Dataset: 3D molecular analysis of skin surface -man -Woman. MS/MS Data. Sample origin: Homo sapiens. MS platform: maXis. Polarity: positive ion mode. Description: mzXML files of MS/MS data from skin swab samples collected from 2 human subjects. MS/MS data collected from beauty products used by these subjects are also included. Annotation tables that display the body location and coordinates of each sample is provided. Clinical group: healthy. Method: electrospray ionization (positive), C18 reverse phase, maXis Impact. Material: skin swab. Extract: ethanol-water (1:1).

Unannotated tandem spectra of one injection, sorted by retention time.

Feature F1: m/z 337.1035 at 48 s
pic 116.0093 intensité 0.33
pic 140.9729 intensité 0.39
pic 218.0241 intensité 0.23
pic 253.7864 intensité 0.11
pic 335.2491 intensité 0.26
pic 337.1032 intensité 1.00

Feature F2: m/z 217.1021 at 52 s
pic 116.0650 intensité 0.35
pic 117.0771 intensité 0.29
pic 174.9961 intensité 0.34
pic 177.9839 intensité 0.40
pic 199.1461 intensité 0.40
pic 215.1330 intensité 0.27
pic 217.1026 intensité 1.00

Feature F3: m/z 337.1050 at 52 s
pic 93.0784 intensité 0.12
pic 165.0342 intensité 0.09
pic 223.1527 intensité 0.09
pic 257.2509 intensité 0.08
pic 273.0882 intensité 0.08
pic 278.0540 intensité 0.09
pic 296.3023 intensité 0.13
pic 320.0750 intensité 0.09
pic 334.2038 intensité 0.10
pic 337.1066 intensité 1.00

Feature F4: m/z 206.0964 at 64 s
pic 118.0651 intensité 0.62
pic 130.0575 intensité 0.29
pic 132.0821 intensité 0.33
pic 146.0578 intensité 0.36
pic 159.0890 intensité 0.51
pic 186.9631 intensité 0.38
pic 188.0688 intensité 1.00
pic 189.0727 intensité 0.30
pic 190.0784 intensité 0.29
pic 204.0689 intensité 0.31

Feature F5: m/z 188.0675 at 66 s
pic 111.0345 intensité 0.38
pic 117.0577 intensité 0.43
pic 118.0661 intensité 0.47
pic 125.9816 intensité 0.42
pic 141.0933 intensité 0.35
pic 146.0544 intensité 0.44
pic 149.9665 intensité 0.35
pic 163.1119 intensité 0.36
pic 181.0746 intensité 0.41
pic 188.0707 intensité 1.00

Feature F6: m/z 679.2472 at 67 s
pic 337.1023 intensité 0.45
pic 338.1119 intensité 0.48
pic 365.1353 intensité 1.00
pic 366.1439 intensité 0.66
pic 473.9794 intensité 0.38
pic 521.9143 intensité 0.37
pic 549.7160 intensité 0.37
pic 605.7482 intensité 0.44
pic 612.1676 intensité 0.36
pic 640.8510 intensité 0.48

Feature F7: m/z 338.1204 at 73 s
pic 76.8847 intensité 0.09
pic 181.0908 intensité 0.75
pic 189.0782 intensité 0.57
pic 193.0010 intensité 0.65
pic 221.0822 intensité 1.00
pic 253.0987 intensité 0.43
pic 289.1040 intensité 0.34
pic 297.1320 intensité 0.57
pic 313.1621 intensité 0.42

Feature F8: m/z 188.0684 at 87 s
pic 75.9123 intensité 0.19
pic 119.9699 intensité 0.16
pic 123.0435 intensité 0.18
pic 123.1075 intensité 0.16
pic 134.9396 intensité 0.18
pic 141.9554 intensité 0.17
pic 163.0969 intensité 0.20
pic 163.9378 intensité 0.18
pic 166.1075 intensité 0.21
pic 188.0706 intensité 1.00

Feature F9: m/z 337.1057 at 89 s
pic 119.1342 intensité 0.09
pic 156.9164 intensité 0.09
pic 183.1021 intensité 0.16
pic 201.0303 intensité 0.09
pic 215.0135 intensité 0.08
pic 223.0905 intensité 0.11
pic 227.0498 intensité 0.10
pic 276.2187 intensité 0.11
pic 319.1680 intensité 0.11
pic 337.1037 intensité 1.00

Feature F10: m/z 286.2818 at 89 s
pic 171.1472 intensité 0.67
pic 177.1646 intensité 0.81
pic 234.9143 intensité 0.77
pic 240.0271 intensité 0.67
pic 244.9924 intensité 0.71
pic 255.0850 intensité 0.81
pic 257.2464 intensité 0.90
pic 269.9139 intensité 1.00
pic 271.0628 intensité 0.67
pic 286.2833 intensité 0.96

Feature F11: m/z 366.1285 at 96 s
pic 125.9347 intensité 0.78
pic 144.0808 intensité 0.94
pic 249.1154 intensité 0.63
pic 254.7321 intensité 0.69
pic 275.9275 intensité 0.35
pic 293.6873 intensité 1.00
pic 341.1750 intensité 0.55
pic 344.1630 intensité 0.82
pic 357.2264 intensité 0.49
pic 364.4438 intensité 0.53

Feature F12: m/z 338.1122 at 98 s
pic 102.0606 intensité 0.55
pic 135.9703 intensité 0.78
pic 220.1982 intensité 1.00
pic 251.1803 intensité 0.87
pic 269.0380 intensité 0.58
pic 276.2184 intensité 0.93
pic 288.7047 intensité 0.75
pic 313.1937 intensité 0.65
pic 314.0785 intensité 1.00
pic 314.1420 intensité 0.64

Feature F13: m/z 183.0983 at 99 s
pic 97.9729 intensité 0.52
pic 113.9646 intensité 0.28
pic 125.9883 intensité 0.30
pic 139.9666 intensité 0.53
pic 141.9606 intensité 0.80
pic 143.9590 intensité 0.31
pic 167.1013 intensité 0.30
pic 181.0399 intensité 0.28
pic 181.0738 intensité 0.48
pic 183.0981 intensité 1.00

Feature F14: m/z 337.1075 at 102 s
pic 114.0879 intensité 0.13
pic 161.0140 intensité 0.14
pic 166.0868 intensité 0.14
pic 183.0997 intensité 0.15
pic 270.8987 intensité 0.14
pic 276.2155 intensité 0.14
pic 291.0972 intensité 0.16
pic 293.1962 intensité 0.14
pic 329.1870 intensité 0.14
pic 337.1029 intensité 1.00

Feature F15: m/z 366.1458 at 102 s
pic 255.9565 intensité 0.96
pic 282.8737 intensité 0.74
pic 300.1346 intensité 0.81
pic 302.1523 intensité 1.00
pic 305.1899 intensité 0.70
pic 313.1831 intensité 0.77
pic 320.1498 intensité 0.91
pic 323.2423 intensité 0.87
pic 324.1508 intensité 0.85
pic 340.2894 intensité 1.00

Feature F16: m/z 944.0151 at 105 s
pic 359.2002 intensité 0.14
pic 456.8778 intensité 0.11
pic 571.9485 intensité 0.12
pic 620.9697 intensité 0.11
pic 746.7515 intensité 0.11
pic 765.3693 intensité 0.13
pic 785.9674 intensité 0.11
pic 792.9802 intensité 0.15
pic 798.5948 intensité 0.14
pic 944.0046 intensité 1.00

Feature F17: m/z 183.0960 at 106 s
pic 97.9670 intensité 0.13
pic 123.1140 intensité 0.13
pic 128.9499 intensité 0.13
pic 141.9584 intensité 0.64
pic 142.9624 intensité 0.13
pic 143.9565 intensité 0.17
pic 159.9681 intensité 0.25
pic 177.1060 intensité 0.17
pic 181.0853 intensité 0.13
pic 183.0999 intensité 1.00

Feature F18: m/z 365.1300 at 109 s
pic 146.1331 intensité 0.83
pic 213.0421 intensité 0.77
pic 214.2407 intensité 1.00
pic 220.8959 intensité 0.77
pic 251.0897 intensité 0.75
pic 261.1314 intensité 0.77
pic 285.2724 intensité 0.81
pic 309.0478 intensité 0.96
pic 331.2921 intensité 0.77
pic 341.6604 intensité 0.77

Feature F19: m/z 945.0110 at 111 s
pic 565.2328 intensité 1.00
pic 570.1410 intensité 1.00
pic 640.3322 intensité 0.31
pic 683.6390 intensité 0.69
pic 773.1306 intensité 0.54
pic 856.5873 intensité 0.49
pic 896.2691 intensité 0.66
pic 928.3763 intensité 0.54

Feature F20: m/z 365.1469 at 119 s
pic 172.0727 intensité 0.71
pic 251.0448 intensité 1.00
pic 265.0635 intensité 0.83
pic 276.9202 intensité 0.81
pic 278.0574 intensité 0.98
pic 291.1517 intensité 0.69
pic 295.1250 intensité 0.81
pic 299.1322 intensité 0.90
pic 345.1681 intensité 0.81
pic 349.1806 intensité 0.87

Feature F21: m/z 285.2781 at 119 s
pic 106.1258 intensité 0.33
pic 177.1644 intensité 0.31
pic 182.0617 intensité 0.29
pic 212.1135 intensité 0.33
pic 225.2158 intensité 0.37
pic 237.2260 intensité 0.28
pic 257.1649 intensité 0.32
pic 257.2422 intensité 0.30
pic 268.2063 intensité 0.35
pic 285.2785 intensité 1.00

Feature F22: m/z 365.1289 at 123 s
pic 129.0923 intensité 0.80
pic 196.1129 intensité 0.73
pic 231.1404 intensité 0.75
pic 235.0024 intensité 0.64
pic 269.1488 intensité 0.64
pic 271.0001 intensité 0.64
pic 279.1036 intensité 0.83
pic 295.2205 intensité 1.00
pic 323.2267 intensité 0.67
pic 324.1578 intensité 0.78

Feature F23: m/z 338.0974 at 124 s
pic 181.0800 intensité 0.75
pic 193.1558 intensité 0.84
pic 209.2130 intensité 0.88
pic 275.8611 intensité 0.61
pic 287.0836 intensité 1.00
pic 318.1584 intensité 0.72
pic 319.1781 intensité 0.75
pic 328.6778 intensité 0.54
pic 335.0811 intensité 0.88
pic 336.3246 intensité 0.84

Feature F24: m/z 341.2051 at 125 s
pic 100.9497 intensité 0.24
pic 105.0378 intensité 0.27
pic 106.0335 intensité 0.31
pic 163.0746 intensité 1.00
pic 181.0827 intensité 0.34
pic 195.1804 intensité 0.33
pic 221.1384 intensité 0.40
pic 283.1248 intensité 0.31
pic 293.1620 intensité 0.08
pic 299.8415 intensité 0.21

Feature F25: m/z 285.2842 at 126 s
pic 97.0623 intensité 0.82
pic 155.9478 intensité 0.73
pic 160.1363 intensité 0.73
pic 165.1237 intensité 0.76
pic 181.1604 intensité 0.98
pic 195.1637 intensité 0.75
pic 197.9681 intensité 1.00
pic 238.9764 intensité 0.82
pic 257.2452 intensité 0.76
pic 269.0738 intensité 0.91

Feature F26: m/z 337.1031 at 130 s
pic 158.9295 intensité 0.08
pic 167.0422 intensité 0.12
pic 201.8656 intensité 0.08
pic 294.2568 intensité 0.17
pic 319.1709 intensité 0.13
pic 321.9897 intensité 0.11
pic 330.4084 intensité 0.09
pic 334.1780 intensité 0.09
pic 335.2085 intensité 0.13
pic 337.1060 intensité 1.00

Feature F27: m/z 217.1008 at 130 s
pic 107.0833 intensité 1.00
pic 144.0687 intensité 1.00
pic 165.0878 intensité 0.89
pic 169.9201 intensité 0.93
pic 195.9178 intensité 0.89
pic 198.0436 intensité 0.80
pic 215.1211 intensité 0.62

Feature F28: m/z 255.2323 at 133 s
pic 77.0401 intensité 1.00
pic 86.0964 intensité 0.98
pic 139.0089 intensité 0.68
pic 149.1294 intensité 0.60
pic 193.9645 intensité 0.53
pic 195.1694 intensité 0.57
pic 197.0312 intensité 0.62
pic 225.0447 intensité 0.91
pic 236.9318 intensité 0.53
pic 237.2137 intensité 0.81

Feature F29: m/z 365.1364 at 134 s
pic 98.9678 intensité 0.08
pic 173.0479 intensité 0.09
pic 247.8697 intensité 0.10
pic 257.7651 intensité 0.08
pic 297.1113 intensité 0.09
pic 301.1422 intensité 0.09
pic 307.2588 intensité 0.09
pic 342.9196 intensité 0.08
pic 363.2544 intensité 0.09
pic 365.1335 intensité 1.00

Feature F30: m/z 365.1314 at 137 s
pic 168.0547 intensité 0.14
pic 200.9956 intensité 0.11
pic 262.7385 intensité 0.12
pic 283.1348 intensité 0.06
pic 297.1832 intensité 0.12
pic 324.1649 intensité 0.09
pic 327.1245 intensité 0.07
pic 358.9397 intensité 0.05
pic 363.2096 intensité 0.11
pic 365.1342 intensité 1.00

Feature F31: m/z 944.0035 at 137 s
pic 227.1484 intensité 0.78
pic 339.9405 intensité 1.00
pic 806.1037 intensité 0.69
pic 811.0785 intensité 0.56
pic 847.0720 intensité 0.49
pic 877.0610 intensité 0.53
pic 928.4791 intensité 0.60

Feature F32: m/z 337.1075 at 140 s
pic 116.0692 intensité 0.09
pic 128.1128 intensité 0.10
pic 155.0915 intensité 0.13
pic 211.1434 intensité 0.10
pic 307.7265 intensité 0.11
pic 308.1002 intensité 0.12
pic 312.8909 intensité 0.13
pic 313.1479 intensité 0.11
pic 335.1869 intensité 0.11
pic 337.1027 intensité 1.00

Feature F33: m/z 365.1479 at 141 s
pic 187.9741 intensité 0.71
pic 243.0923 intensité 0.82
pic 246.9962 intensité 0.80
pic 271.9119 intensité 0.98
pic 286.2951 intensité 0.98
pic 301.1941 intensité 0.64
pic 305.2560 intensité 0.69
pic 307.2588 intensité 0.95
pic 324.1722 intensité 1.00
pic 329.6854 intensité 0.77

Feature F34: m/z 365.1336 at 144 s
pic 123.0457 intensité 0.06
pic 163.0129 intensité 0.06
pic 243.7228 intensité 0.06
pic 296.1346 intensité 0.07
pic 303.2391 intensité 0.08
pic 319.9327 intensité 0.06
pic 325.9810 intensité 0.08
pic 342.6618 intensité 0.06
pic 363.2213 intensité 0.09
pic 365.1345 intensité 1.00

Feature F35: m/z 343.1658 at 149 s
pic 105.0318 intensité 0.71
pic 141.0438 intensité 0.46
pic 163.0744 intensité 1.00
pic 193.0121 intensité 0.26
pic 215.1097 intensité 0.30
pic 217.1961 intensité 0.45
pic 265.0408 intensité 0.24
pic 283.2556 intensité 0.28
pic 323.1663 intensité 0.34
pic 341.2191 intensité 0.22

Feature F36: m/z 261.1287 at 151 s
pic 148.9737 intensité 0.36
pic 166.9780 intensité 0.21
pic 195.0941 intensité 0.19
pic 211.0248 intensité 0.23
pic 215.0540 intensité 0.31
pic 215.8078 intensité 0.18
pic 259.0287 intensité 0.25
pic 259.1088 intensité 0.19
pic 259.2530 intensité 0.29
pic 261.1286 intensité 1.00

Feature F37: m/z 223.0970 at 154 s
pic 123.1185 intensité 1.00
pic 189.0454 intensité 0.61
pic 190.1334 intensité 0.62
pic 195.1199 intensité 0.58
pic 205.0825 intensité 0.62
pic 206.7647 intensité 0.92
pic 207.0338 intensité 0.61
pic 209.0721 intensité 0.68
pic 221.0748 intensité 0.80
pic 221.1178 intensité 0.71

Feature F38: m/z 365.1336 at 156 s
pic 125.8609 intensité 0.09
pic 137.0352 intensité 0.10
pic 243.7878 intensité 0.10
pic 254.0113 intensité 0.11
pic 270.8691 intensité 0.11
pic 283.1415 intensité 0.09
pic 301.2112 intensité 0.09
pic 327.1749 intensité 0.12
pic 351.2811 intensité 0.10
pic 365.1337 intensité 1.00

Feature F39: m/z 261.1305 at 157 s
pic 90.9820 intensité 0.14
pic 98.9757 intensité 0.18
pic 105.0317 intensité 0.17
pic 111.0786 intensité 0.12
pic 149.0127 intensité 0.15
pic 169.0161 intensité 0.13
pic 177.0002 intensité 0.15
pic 185.0819 intensité 0.12
pic 255.0307 intensité 0.12
pic 261.1296 intensité 1.00

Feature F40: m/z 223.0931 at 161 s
pic 121.1016 intensité 0.17
pic 168.9849 intensité 0.13
pic 182.9596 intensité 0.13
pic 183.0404 intensité 0.12
pic 192.9346 intensité 0.12
pic 192.9926 intensité 0.14
pic 207.1196 intensité 0.14
pic 209.0950 intensité 0.12
pic 211.0219 intensité 0.13
pic 223.0936 intensité 1.00

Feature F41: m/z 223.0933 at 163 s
pic 103.9899 intensité 0.25
pic 127.0763 intensité 0.28
pic 142.0311 intensité 0.25
pic 180.1251 intensité 0.41
pic 184.9167 intensité 0.36
pic 195.0886 intensité 0.30
pic 205.1222 intensité 0.27
pic 207.1339 intensité 0.26
pic 219.0567 intensité 0.26
pic 223.0950 intensité 1.00

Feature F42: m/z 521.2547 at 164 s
pic 159.0677 intensité 0.23
pic 351.2477 intensité 0.23
pic 365.1280 intensité 0.21
pic 365.1546 intensité 0.20
pic 380.1187 intensité 0.21
pic 384.1885 intensité 0.22
pic 394.1258 intensité 0.25
pic 489.4915 intensité 0.29
pic 498.4981 intensité 0.21
pic 521.2529 intensité 1.00

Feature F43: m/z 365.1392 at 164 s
pic 177.1564 intensité 0.13
pic 188.1488 intensité 0.15
pic 239.8450 intensité 0.14
pic 243.0924 intensité 0.14
pic 276.8010 intensité 0.14
pic 290.0591 intensité 0.13
pic 317.1938 intensité 0.15
pic 347.1714 intensité 0.16
pic 363.2213 intensité 0.16
pic 365.1370 intensité 1.00

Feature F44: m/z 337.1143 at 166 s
pic 136.0725 intensité 0.74
pic 143.0744 intensité 0.71
pic 211.0799 intensité 0.69
pic 225.1014 intensité 0.69
pic 291.0735 intensité 0.79
pic 293.0770 intensité 1.00
pic 323.1629 intensité 0.83
pic 329.6530 intensité 0.83
pic 335.1214 intensité 0.97
pic 335.1725 intensité 0.83

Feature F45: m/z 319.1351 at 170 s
pic 105.0316 intensité 0.87
pic 139.0439 intensité 0.89
pic 164.0435 intensité 0.77
pic 167.0294 intensité 1.00
pic 171.0324 intensité 0.85
pic 194.0586 intensité 1.00
pic 201.1141 intensité 0.98
pic 219.1273 intensité 0.81
pic 273.1143 intensité 1.00
pic 285.1477 intensité 0.89

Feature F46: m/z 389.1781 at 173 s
pic 109.0676 intensité 0.08
pic 163.0356 intensité 0.09
pic 167.0331 intensité 0.08
pic 177.0582 intensité 0.09
pic 207.1281 intensité 0.08
pic 231.0653 intensité 0.08
pic 290.0622 intensité 0.08
pic 338.0239 intensité 0.09
pic 356.1809 intensité 0.08
pic 389.1738 intensité 1.00

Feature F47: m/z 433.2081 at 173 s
pic 191.0674 intensité 0.26
pic 279.0569 intensité 0.24
pic 297.0974 intensité 0.29
pic 345.7891 intensité 0.24
pic 351.1168 intensité 0.23
pic 367.1574 intensité 0.24
pic 371.2303 intensité 0.22
pic 375.1984 intensité 0.25
pic 415.2345 intensité 0.23
pic 433.2051 intensité 1.00

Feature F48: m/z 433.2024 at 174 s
pic 201.8261 intensité 0.33
pic 245.1853 intensité 0.43
pic 286.1773 intensité 0.27
pic 307.1402 intensité 0.29
pic 312.0852 intensité 0.31
pic 339.0789 intensité 0.26
pic 354.2044 intensité 0.24
pic 412.1678 intensité 0.24
pic 431.3780 intensité 0.26
pic 433.2027 intensité 1.00

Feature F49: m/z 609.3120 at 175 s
pic 133.9955 intensité 0.17
pic 164.0538 intensité 0.19
pic 202.2194 intensité 0.19
pic 258.1455 intensité 0.20
pic 369.1321 intensité 0.18
pic 381.1787 intensité 0.25
pic 419.0616 intensité 0.21
pic 437.2306 intensité 0.17
pic 498.1647 intensité 0.22
pic 609.3054 intensité 1.00

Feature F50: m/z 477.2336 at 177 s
pic 159.1180 intensité 0.13
pic 225.0925 intensité 0.12
pic 253.1051 intensité 0.12
pic 263.0712 intensité 0.11
pic 281.0973 intensité 0.23
pic 331.2849 intensité 0.12
pic 385.1371 intensité 0.11
pic 394.1219 intensité 0.13
pic 460.2919 intensité 0.22
pic 477.2309 intensité 1.00

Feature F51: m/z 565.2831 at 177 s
pic 92.9844 intensité 0.25
pic 328.1046 intensité 0.21
pic 342.1609 intensité 0.22
pic 365.1314 intensité 0.21
pic 365.1640 intensité 0.25
pic 472.1745 intensité 0.25
pic 518.1157 intensité 0.21
pic 534.6041 intensité 0.23
pic 563.1294 intensité 0.21
pic 565.2781 intensité 1.00

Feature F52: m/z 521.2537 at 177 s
pic 122.0607 intensité 0.22
pic 279.0872 intensité 0.20
pic 297.1664 intensité 0.16
pic 317.0520 intensité 0.16
pic 334.1202 intensité 0.16
pic 343.8492 intensité 0.18
pic 373.1545 intensité 0.19
pic 467.2398 intensité 0.21
pic 498.5026 intensité 0.20
pic 521.2545 intensité 1.00

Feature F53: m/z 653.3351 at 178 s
pic 131.8683 intensité 0.22
pic 239.0996 intensité 0.26
pic 309.0758 intensité 0.18
pic 321.1264 intensité 0.19
pic 338.1129 intensité 0.21
pic 339.1120 intensité 0.18
pic 365.1353 intensité 0.20
pic 572.3152 intensité 0.17
pic 650.0390 intensité 0.21
pic 653.3358 intensité 1.00

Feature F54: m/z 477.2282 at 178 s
pic 211.1290 intensité 0.11
pic 227.0945 intensité 0.12
pic 279.1237 intensité 0.11
pic 281.1057 intensité 0.15
pic 317.1157 intensité 0.19
pic 349.1433 intensité 0.11
pic 435.1646 intensité 0.12
pic 439.2096 intensité 0.11
pic 456.7076 intensité 0.12
pic 477.2298 intensité 1.00

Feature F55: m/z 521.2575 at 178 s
pic 189.0836 intensité 0.13
pic 281.1024 intensité 0.14
pic 294.1581 intensité 0.15
pic 382.2170 intensité 0.13
pic 424.0840 intensité 0.15
pic 437.0641 intensité 0.15
pic 484.2828 intensité 0.15
pic 489.4826 intensité 0.17
pic 519.6525 intensité 0.23
pic 521.2539 intensité 1.00

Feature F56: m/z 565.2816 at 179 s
pic 171.0455 intensité 0.13
pic 189.0453 intensité 0.12
pic 251.1276 intensité 0.19
pic 297.1354 intensité 0.12
pic 314.1137 intensité 0.12
pic 339.2365 intensité 0.13
pic 501.2658 intensité 0.17
pic 501.5466 intensité 0.12
pic 534.6546 intensité 0.12
pic 565.2818 intensité 1.00

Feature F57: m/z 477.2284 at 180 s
pic 107.0423 intensité 0.07
pic 151.0483 intensité 0.08
pic 201.1171 intensité 0.08
pic 251.1245 intensité 0.07
pic 309.1178 intensité 0.09
pic 383.1243 intensité 0.11
pic 420.2931 intensité 0.07
pic 459.2755 intensité 0.13
pic 468.2686 intensité 0.08
pic 477.2291 intensité 1.00

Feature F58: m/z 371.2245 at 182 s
pic 123.0368 intensité 0.32
pic 155.1015 intensité 0.28
pic 177.1114 intensité 0.28
pic 239.1457 intensité 0.29
pic 260.1673 intensité 0.40
pic 269.8253 intensité 0.29
pic 285.1042 intensité 0.28
pic 346.1448 intensité 0.28
pic 369.2315 intensité 0.29
pic 371.2274 intensité 1.00

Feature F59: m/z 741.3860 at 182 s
pic 216.0886 intensité 0.17
pic 272.0235 intensité 0.25
pic 279.1536 intensité 0.18
pic 399.2076 intensité 0.25
pic 479.2328 intensité 0.20
pic 483.1682 intensité 0.20
pic 559.0558 intensité 0.22
pic 586.6837 intensité 0.18
pic 621.1482 intensité 0.18
pic 741.3828 intensité 1.00

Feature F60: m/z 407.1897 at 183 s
pic 133.0892 intensité 0.12
pic 166.9059 intensité 0.12
pic 299.0803 intensité 0.13
pic 329.1002 intensité 0.13
pic 346.8078 intensité 0.13
pic 349.1825 intensité 0.14
pic 360.1777 intensité 0.13
pic 384.2195 intensité 0.13
pic 405.1944 intensité 0.11
pic 407.1862 intensité 1.00
